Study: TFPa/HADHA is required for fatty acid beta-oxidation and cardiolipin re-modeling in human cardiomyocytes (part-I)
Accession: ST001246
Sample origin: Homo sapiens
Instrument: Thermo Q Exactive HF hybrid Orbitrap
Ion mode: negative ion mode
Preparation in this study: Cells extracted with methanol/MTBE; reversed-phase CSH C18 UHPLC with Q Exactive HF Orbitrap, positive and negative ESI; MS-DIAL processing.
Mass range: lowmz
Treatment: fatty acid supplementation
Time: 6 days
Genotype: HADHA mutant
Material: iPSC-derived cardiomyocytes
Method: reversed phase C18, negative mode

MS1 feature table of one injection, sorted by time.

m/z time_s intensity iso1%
212.1328 103 6.6e5 12
212.0224 103 1.9e5 -
385.2361 103 2.7e5 28
371.2201 103 1.6e5 -
212.0191 103 7.3e5 -
181.0086 103 1.5e5 -
215.8998 103 1.5e5 -
212.0967 104 1.4e5 -
211.2293 104 1.3e5 -
212.9245 104 1.2e5 -
116.9273 107 9.3e5 -
119.0238 107 2.4e5 -
119.9458 108 5.3e5 -
116.9712 108 3.6e5 -
328.9843 110 1.2e5 -
361.2364 110 2.1e5 -
299.0061 110 2.0e5 -
146.0349 110 1.4e5 -
449.3125 110 1.2e5 -
116.9273 111 1.0e6 -
115.9195 111 5.3e5 -
245.1909 111 2.0e5 -
344.1353 111 1.7e5 -
139.0059 111 1.4e5 -
338.2702 111 6.2e5 23
143.9145 111 3.6e5 -
118.9683 112 1.2e5 -
106.0398 112 5.9e5 -
134.8935 112 4.1e5 -
119.0238 112 2.3e5 -
127.0001 113 7.8e5 -
212.1320 114 6.7e5 -
423.2755 114 4.9e5 27
141.0000 114 4.0e5 -
212.0933 114 2.1e5 -
413.2466 115 2.6e5 -
212.0966 115 1.3e5 -
223.0279 116 5.5e5 -
240.0586 116 2.3e5 -
241.0562 116 1.9e5 -
165.0400 116 2.8e5 -
116.9273 117 8.3e5 -
119.0239 117 2.5e5 -
107.0238 117 2.3e5 -
486.3804 117 1.8e5 19
192.9578 117 1.3e5 -
119.9458 118 4.6e5 -
413.2911 118 3.5e5 27
284.9906 118 1.4e5 -
399.2750 118 1.2e5 -
212.0188 119 7.0e5 11
267.2330 120 2.5e5 14
116.9333 120 1.3e5 -
106.0398 120 5.2e5 -
112.9844 120 1.9e5 -
141.0000 121 4.5e5 8
463.3067 123 1.7e5 42
116.9273 123 7.9e5 -
568.3624 123 3.7e5 36
145.0509 123 2.3e5 -
558.3335 123 1.2e5 -
127.0001 124 7.1e5 -
212.0164 126 6.9e5 -
117.0446 126 1.4e5 -
678.4000 127 1.3e5 -
558.3202 127 1.6e5 21
121.9428 128 1.8e5 -
208.3520 128 1.2e5 -
215.8975 129 1.2e5 -
211.2257 129 1.2e5 -
211.2290 129 1.7e5 -
143.9903 130 2.6e5 -
212.9269 130 1.6e5 -
212.1272 130 3.9e5 -
393.2848 130 1.4e5 -
212.0195 131 7.7e5 -
130.0399 131 4.6e5 -
121.9428 131 1.5e5 -
101.9325 132 3.5e5 -
142.0400 132 2.8e5 -
134.0348 132 2.8e5 -
325.2172 132 1.7e5 -
136.0505 132 1.5e5 -
393.2952 132 1.5e5 -
708.4478 132 1.4e5 -
491.3596 132 1.8e5 -
449.3123 132 1.8e5 -
304.2572 133 6.6e5 -
587.5082 133 4.1e5 57
501.2426 133 2.0e5 -
533.4551 133 9.8e5 35
212.1307 133 8.0e5 -
419.2391 133 7.0e5 16
118.0398 133 6.7e5 -
340.2549 133 5.8e5 -
115.9195 133 5.1e5 -
293.1757 133 5.1e5 -
141.0000 133 4.7e5 -
315.2539 133 4.1e5 -
536.4735 133 3.2e5 -
313.1917 133 3.0e5 -
251.8478 133 2.9e5 -
326.2392 133 2.7e5 -
368.2469 133 2.6e5 -
440.2837 133 1.5e5 -
214.0797 133 5.7e5 -
408.2477 133 4.9e5 -
374.2811 133 4.3e5 -
615.4584 133 3.6e5 -
258.6846 133 3.3e5 -
354.2762 133 3.1e5 -
344.1354 133 3.0e5 -
339.2148 133 2.6e5 -
158.9780 133 1.4e5 -
377.2283 133 1.3e5 -
353.2811 134 5.2e5 -
351.2207 134 4.2e5 -
139.0059 134 1.6e5 -
256.3603 134 1.3e5 -
116.0242 134 3.3e5 -
254.1150 134 3.2e5 -
258.6806 134 2.9e5 -
295.2254 134 1.5e5 -
214.0798 135 5.7e5 -
413.2221 135 4.2e5 -
324.2238 135 3.4e5 -
250.3405 135 3.1e5 -
260.2695 135 3.0e5 -
256.3088 135 2.9e5 -
439.3065 135 2.3e5 -
387.2518 135 2.6e5 -
901.3655 135 2.0e5 -
902.3689 135 1.9e5 -
120.0555 136 6.0e5 -
106.0398 136 5.8e5 -
370.2961 136 1.6e5 -
102.9307 136 1.3e5 -
212.0155 137 6.3e5 -
114.9350 137 2.1e5 -
171.0666 137 1.5e5 -
222.9364 137 1.3e5 -
119.9458 137 5.6e5 -
121.9428 137 1.6e5 -
117.0446 137 1.4e5 -
119.0239 138 3.3e5 -
134.0712 138 1.2e5 -
121.9428 138 1.7e5 -
212.9257 139 1.2e5 -
116.9273 140 8.3e5 -
127.0001 140 7.9e5 -
253.2171 140 1.3e5 -
212.0217 141 3.1e5 -
143.9903 141 2.4e5 -
120.0555 142 4.8e5 -
208.3507 142 1.3e5 -
121.9428 142 1.6e5 -
212.0512 142 1.2e5 -
464.3146 143 1.0e6 27
115.9195 143 6.5e5 -
134.8935 143 4.1e5 -
375.2751 143 3.4e5 22
491.3597 143 2.0e5 -
136.8906 143 1.4e5 -
375.1848 144 5.2e5 28
344.1355 144 2.1e5 -
365.2462 144 2.9e5 -
118.9683 144 1.4e5 -
212.0188 145 7.1e5 12
212.1283 145 5.8e5 -
286.9737 145 1.7e5 -
102.9306 145 1.4e5 -
270.9427 145 1.2e5 -
184.0427 145 5.0e5 -
280.2645 145 4.3e5 -
204.9700 145 2.3e5 -
208.3522 145 1.6e5 -
419.3201 145 1.5e5 -
215.8978 145 1.4e5 -
128.0341 145 1.3e5 -
226.0902 145 1.2e5 -
244.0646 146 8.2e5 -
377.2364 146 4.0e5 -
339.1990 146 3.7e5 -
393.2953 146 1.7e5 -
403.2442 146 1.7e5 -
114.9329 146 1.6e5 -
297.1530 146 1.6e5 -
263.0126 146 1.6e5 -
217.0388 146 1.6e5 -
236.9712 146 1.5e5 -
265.1480 146 1.5e5 -
223.0196 146 1.5e5 -
166.0320 146 1.4e5 -
410.9875 146 1.3e5 -
469.2159 146 1.3e5 -
613.5237 146 7.5e5 44
394.2630 146 7.0e5 -
293.1759 146 6.9e5 17
139.0059 146 6.5e5 -
311.1686 146 6.2e5 21
